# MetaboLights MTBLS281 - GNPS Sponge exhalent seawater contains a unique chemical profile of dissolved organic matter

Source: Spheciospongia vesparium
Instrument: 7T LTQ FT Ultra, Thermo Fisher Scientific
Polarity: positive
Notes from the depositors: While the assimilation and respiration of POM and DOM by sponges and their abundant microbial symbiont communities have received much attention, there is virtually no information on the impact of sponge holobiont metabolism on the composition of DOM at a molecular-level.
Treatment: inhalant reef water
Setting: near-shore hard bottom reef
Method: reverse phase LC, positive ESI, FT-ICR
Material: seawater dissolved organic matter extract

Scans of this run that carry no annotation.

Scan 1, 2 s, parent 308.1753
mz = [133.0027, 252.1037, 253.1926, 280.1032, 290.3048, 308.1759]
height = [117, 1000, 49, 211, 79, 803]

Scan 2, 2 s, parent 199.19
mz = [78.9316, 81.0332, 82.1097, 83.1126, 84.0463, 86.9838, 94.8679, 96.9090, 98.1139, 107.1432, 109.9207, 110.8616, 112.0654, 124.0266, 126.0523, 128.1627, 129.0179, 143.0456, 143.9750, 155.8651, 170.1427, 170.9621]
height = [166, 128, 162, 685, 189, 259, 134, 200, 181, 1000, 195, 107, 394, 95, 77, 179, 277, 112, 101, 208, 268, 423]

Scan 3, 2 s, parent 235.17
mz = [179.1291, 217.1760, 218.9247]
height = [1000, 110, 46]

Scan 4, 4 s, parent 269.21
mz = [111.1123, 128.9246, 130.9058, 178.9259, 181.0530, 212.2352, 213.0248, 226.9860, 251.1080, 252.9834, 254.1028]
height = [82, 88, 43, 57, 112, 359, 1000, 120, 185, 880, 115]

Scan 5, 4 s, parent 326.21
mz = [269.0799, 270.1011]
height = [483, 1000]

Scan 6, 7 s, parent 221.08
mz = [109.0476, 110.9422, 121.1154, 136.8774, 138.1154, 142.8826, 150.9290, 160.8620, 162.9438, 164.8699, 174.9300, 176.9485, 178.8671, 192.0054, 192.9324, 202.1685, 203.1632, 204.0363, 205.0136, 206.1968]
height = [107, 121, 341, 208, 103, 145, 323, 334, 135, 136, 1000, 280, 227, 164, 729, 180, 336, 74, 864, 136]

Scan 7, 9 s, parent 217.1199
mz = [82.9908, 108.9506, 123.0540, 134.0327, 135.0801, 136.0047, 136.9510, 149.0508, 150.0369, 158.1255, 162.0758, 163.0688, 173.9152, 175.0175, 176.0226, 176.9391, 189.1232, 190.0539, 198.9917, 200.0591, 201.0313]
height = [42, 51, 50, 149, 56, 80, 55, 102, 50, 59, 45, 79, 149, 1000, 703, 558, 201, 348, 77, 267, 68]

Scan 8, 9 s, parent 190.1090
mz = [107.9347, 108.9251, 109.9646, 110.9016, 121.9543, 123.0615, 123.9137, 134.1215, 137.0949, 146.9485, 148.0099, 148.9716, 149.9814, 161.0678, 161.9811, 163.0515, 173.0314, 175.0503]
height = [67, 80, 73, 76, 89, 71, 44, 70, 42, 110, 354, 1000, 674, 58, 122, 875, 449, 84]

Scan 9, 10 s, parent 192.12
mz = [97.9662, 108.0134, 108.9632, 109.9596, 111.0511, 111.9964, 121.9476, 122.9063, 124.0527, 124.9623, 133.0043, 133.9476, 134.8967, 136.0050, 136.9563, 138.0740, 147.9644, 149.0257, 149.9702, 150.9912, 152.0001, 163.0142, 163.9881, 165.0454, 170.9944, 174.0696, 175.0284, 177.0588, 177.9568]
height = [48, 62, 107, 286, 80, 206, 68, 73, 105, 75, 51, 64, 47, 160, 56, 59, 52, 350, 712, 1000, 343, 120, 383, 543, 122, 207, 719, 110, 55]

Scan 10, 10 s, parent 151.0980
mz = [67.9093, 82.9171, 83.9105, 108.9553, 109.9049, 110.9961, 122.1013, 122.9266, 123.9740, 132.9966, 134.1063, 141.9469]
height = [382, 43, 616, 519, 1000, 920, 55, 244, 535, 94, 236, 49]

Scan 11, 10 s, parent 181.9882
mz = [122.0365, 136.0215, 137.0401, 138.1333, 139.0231, 140.0014, 140.8854, 149.9210, 152.9918, 154.0067, 163.0312, 163.9850, 165.0164]
height = [45, 48, 41, 47, 55, 241, 1000, 116, 52, 102, 53, 204, 70]

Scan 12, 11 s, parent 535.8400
mz = [280.2637, 312.0207, 358.0619, 361.9486, 377.9058, 384.0285, 387.0882, 407.1844, 424.0462, 429.8060, 435.2174, 436.7881, 438.2222, 440.2350, 440.7837, 454.3116, 460.2428, 478.0836, 479.6649, 480.4279, 489.4595, 490.0986, 490.9510, 493.1313, 493.7245, 494.7207, 495.2709, 498.5716, 499.7380, 512.8669, 515.1388, 516.2589, 517.3464, 517.9731, 521.7362, 525.5477]
height = [430, 356, 229, 284, 556, 276, 357, 247, 666, 212, 245, 319, 272, 318, 415, 249, 484, 563, 250, 271, 215, 882, 1000, 772, 230, 579, 270, 197, 800, 311, 246, 216, 965, 313, 343, 265]

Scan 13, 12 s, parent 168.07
mz = [97.8756, 123.9514, 125.0630, 125.9788, 137.9925, 139.9963, 149.9654, 151.1169]
height = [43, 82, 40, 1000, 75, 84, 424, 41]

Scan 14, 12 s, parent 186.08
mz = [125.9645, 126.9303, 137.9500, 139.9727, 141.9175, 143.9815, 144.8790, 153.9866, 157.9965, 167.9480, 169.0552]
height = [294, 71, 105, 57, 146, 323, 48, 50, 49, 1000, 44]

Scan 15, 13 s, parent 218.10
mz = [125.8720, 137.9638, 167.9098, 176.0963, 176.9259, 185.9416, 190.0766, 199.9810, 201.0350]
height = [186, 159, 1000, 139, 465, 616, 112, 530, 51]

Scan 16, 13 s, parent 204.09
mz = [125.9318, 138.0504, 143.9384, 160.9889, 161.9648, 163.1270, 168.0256, 176.0037, 177.1540, 185.9891, 189.0019, 204.0924]
height = [503, 119, 50, 43, 130, 56, 285, 107, 47, 1000, 47, 140]

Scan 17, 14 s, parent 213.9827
mz = [85.9474, 88.0070, 126.1287, 127.9489, 139.0290, 139.9749, 146.0976, 153.1396, 153.9844, 155.0948, 158.0105, 167.0878, 168.0019, 169.9458, 171.0892, 171.9862, 172.8780, 174.0848, 178.0298, 182.0797, 185.0582, 185.9837, 187.0303, 195.1546, 196.0475, 197.0451, 199.1060]
height = [61, 46, 63, 337, 53, 55, 86, 55, 103, 78, 235, 57, 112, 64, 139, 269, 1000, 57, 43, 63, 106, 199, 95, 219, 648, 167, 56]

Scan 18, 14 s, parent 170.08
mz = [81.8826, 109.8560, 110.9171, 124.0085, 126.0036, 127.9720, 128.9150, 138.0589, 141.9797, 151.9494, 152.9471]
height = [49, 256, 154, 75, 46, 726, 41, 42, 137, 1000, 107]

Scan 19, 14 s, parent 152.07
mz = [82.9179, 95.9690, 108.9048, 109.9358, 110.8557, 123.9725, 125.0405, 131.0042, 133.8880, 135.0388]
height = [388, 48, 46, 1000, 226, 232, 73, 50, 232, 106]

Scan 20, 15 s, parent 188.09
mz = [109.9970, 125.8926, 127.9381, 128.9227, 142.0497, 144.0156, 145.9744, 146.9996, 152.0872, 155.9381, 159.9049, 161.1873, 169.9962, 170.9446]
height = [69, 691, 152, 44, 214, 115, 191, 106, 58, 86, 134, 49, 1000, 82]

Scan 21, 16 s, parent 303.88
mz = [218.9008, 257.0603, 261.0229, 261.8124, 262.7151, 275.2507, 280.7595, 282.8191, 285.0269, 286.1347, 286.9805, 292.0974]
height = [54, 58, 51, 45, 1000, 51, 227, 47, 289, 108, 47, 183]

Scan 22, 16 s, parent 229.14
mz = [128.9104, 147.0518, 168.9730, 169.9263, 183.1380, 185.9924, 186.9951, 187.8846, 193.0593, 200.9347, 211.0735, 211.9458]
height = [146, 155, 50, 55, 90, 76, 222, 384, 101, 112, 1000, 71]

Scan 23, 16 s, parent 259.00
mz = [199.0709, 200.9443, 213.1831, 215.0308, 216.2041, 217.0233, 217.8969, 228.9319, 230.9703, 235.8293, 240.1302, 241.0073]
height = [58, 45, 84, 54, 55, 256, 1000, 153, 107, 73, 54, 264]

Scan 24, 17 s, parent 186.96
mz = [88.0329, 124.8806, 126.0140, 127.0794, 127.8926, 140.0507, 140.9421, 142.9129, 144.0368, 145.0525, 145.8161, 154.1055, 155.0074, 158.9451, 163.8962, 168.0141, 168.9933]
height = [41, 373, 62, 99, 46, 62, 61, 485, 87, 120, 1000, 44, 88, 158, 83, 220, 574]

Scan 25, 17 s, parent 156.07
mz = [96.0021, 96.9509, 109.9725, 110.8595, 113.9069, 114.9580, 128.0297, 135.0976, 137.9446, 139.0355]
height = [104, 52, 287, 59, 1000, 107, 216, 69, 851, 88]

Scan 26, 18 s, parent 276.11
mz = [122.0596, 137.9981, 142.8970, 147.9632, 176.8892, 188.0110, 190.1494, 194.0184, 199.9256, 202.1181, 214.0113, 217.0064, 218.1261, 230.1534, 231.1126, 232.1838, 234.0209, 234.8586, 244.0920, 245.8182, 246.9508, 248.1110, 248.8557, 252.8294, 258.0441, 259.0927]
height = [42, 56, 68, 63, 54, 68, 53, 43, 68, 95, 65, 90, 53, 227, 59, 91, 397, 565, 107, 89, 64, 218, 42, 84, 1000, 167]

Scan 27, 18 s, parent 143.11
mz = [96.9738, 98.8604, 101.0031, 101.9021, 110.8916, 114.8985, 125.0030]
height = [285, 60, 48, 91, 93, 52, 1000]

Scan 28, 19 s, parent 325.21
mz = [268.1130, 269.1038, 279.0889, 283.7976, 307.0602]
height = [209, 1000, 45, 48, 163]

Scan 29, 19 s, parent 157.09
mz = [96.9442, 110.9069, 112.9519, 114.9615, 120.9830, 124.9458, 129.0333, 138.9690]
height = [106, 108, 58, 55, 135, 59, 59, 1000]

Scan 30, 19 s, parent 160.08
mz = [96.8934, 97.8946, 100.0599, 102.0330, 114.0511, 115.1471, 115.9302, 117.9989, 118.9417, 124.0320, 128.0921, 131.9384, 142.0238, 143.0382, 151.0771]
height = [73, 308, 331, 113, 487, 43, 204, 173, 243, 94, 361, 282, 1000, 257, 77]

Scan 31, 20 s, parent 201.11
mz = [110.9296, 128.9162, 140.9206, 154.9884, 156.9819, 158.9290, 159.8755, 169.0010, 173.1399, 173.9722, 182.9353, 184.0431]
height = [163, 497, 126, 131, 56, 420, 608, 92, 311, 67, 1000, 62]

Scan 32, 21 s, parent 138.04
mz = [72.0461, 79.9305, 81.9652, 96.8788, 101.9991, 109.9960, 110.9648, 119.8992, 120.9792, 126.0523]
height = [73, 45, 179, 993, 48, 1000, 329, 704, 444, 60]

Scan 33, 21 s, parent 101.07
mz = [57.9009, 72.9919, 82.9179, 84.0580]
height = [52, 88, 1000, 63]

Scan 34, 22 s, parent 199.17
mz = [69.0199, 80.9511, 82.9919, 95.0353, 96.9119, 97.9609, 98.9821, 106.9605, 110.9901, 134.9920, 139.0760, 153.1300, 154.9553, 157.0784, 157.9383, 163.0833, 167.0445, 171.0392, 181.0232, 182.0976]
height = [44, 45, 62, 43, 95, 48, 42, 67, 109, 45, 81, 90, 61, 81, 375, 347, 49, 117, 1000, 74]

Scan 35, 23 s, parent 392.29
mz = [148.9722, 149.9740, 166.8681, 218.0086, 260.1996, 279.0515, 279.8754, 291.1973, 304.2017, 304.9095, 318.8382, 320.1231, 329.2798, 347.7417, 348.3418, 351.1797, 361.1027, 365.1947, 368.6771, 374.2350, 374.9585, 383.8628]
height = [1000, 692, 270, 70, 85, 433, 344, 73, 62, 80, 56, 59, 82, 155, 65, 265, 97, 45, 88, 154, 49, 263]

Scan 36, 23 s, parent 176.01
mz = [68.8875, 89.0140, 99.9815, 106.8470, 108.0140, 109.0430, 114.0312, 115.0520, 115.8797, 117.0325, 118.0369, 119.0043, 120.1112, 129.9270, 131.0313, 132.9149, 133.8909, 134.8834, 136.0167, 140.0228, 142.9156, 144.1380, 146.0909, 147.0360, 147.9812, 149.1930, 154.8248, 157.0807, 157.9753, 159.0210, 161.0673]
height = [44, 69, 46, 44, 43, 49, 57, 47, 76, 46, 281, 48, 46, 199, 89, 85, 524, 405, 83, 93, 49, 108, 50, 141, 1000, 115, 82, 73, 908, 307, 109]

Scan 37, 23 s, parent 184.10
mz = [110.0434, 123.9540, 125.0860, 137.9357, 139.8785, 141.9171, 142.9788, 151.9700, 156.1201, 166.0049, 167.0075]
height = [49, 245, 119, 74, 48, 1000, 458, 65, 103, 472, 105]

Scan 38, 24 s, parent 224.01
mz = [128.0791, 149.8101, 151.1169, 152.0847, 160.9510, 163.1772, 163.9643, 165.0109, 167.1919, 168.1019, 177.0352, 178.1105, 179.0409, 180.0509, 181.0467, 181.9906, 182.8640, 195.0514, 196.1362, 203.1862, 205.1438, 206.0556, 207.1453]
height = [41, 65, 47, 76, 49, 73, 65, 283, 57, 104, 225, 122, 73, 61, 123, 120, 1000, 146, 128, 85, 357, 628, 157]

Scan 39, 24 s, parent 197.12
mz = [94.9512, 97.0568, 109.1003, 113.0307, 122.9011, 134.9059, 136.9845, 141.0309, 150.9725, 152.0277, 153.0476, 154.9509, 155.8496, 161.0677, 165.0946, 168.9774, 178.1992, 179.0389, 180.0036]
height = [44, 53, 51, 43, 58, 118, 79, 95, 126, 60, 66, 296, 91, 118, 61, 154, 54, 1000, 73]

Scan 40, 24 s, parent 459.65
mz = [187.1203, 233.2962, 237.2951, 239.2892, 241.0000, 298.2304, 324.0638, 326.1667, 381.1814, 391.0850, 401.0446, 402.9169, 414.7682, 417.9597, 418.9542, 423.2033, 424.0353, 424.8706, 428.1897, 430.1667, 440.9323, 441.9357]
height = [264, 82, 213, 253, 45, 299, 697, 68, 473, 500, 245, 826, 832, 1000, 257, 182, 286, 108, 145, 46, 537, 986]
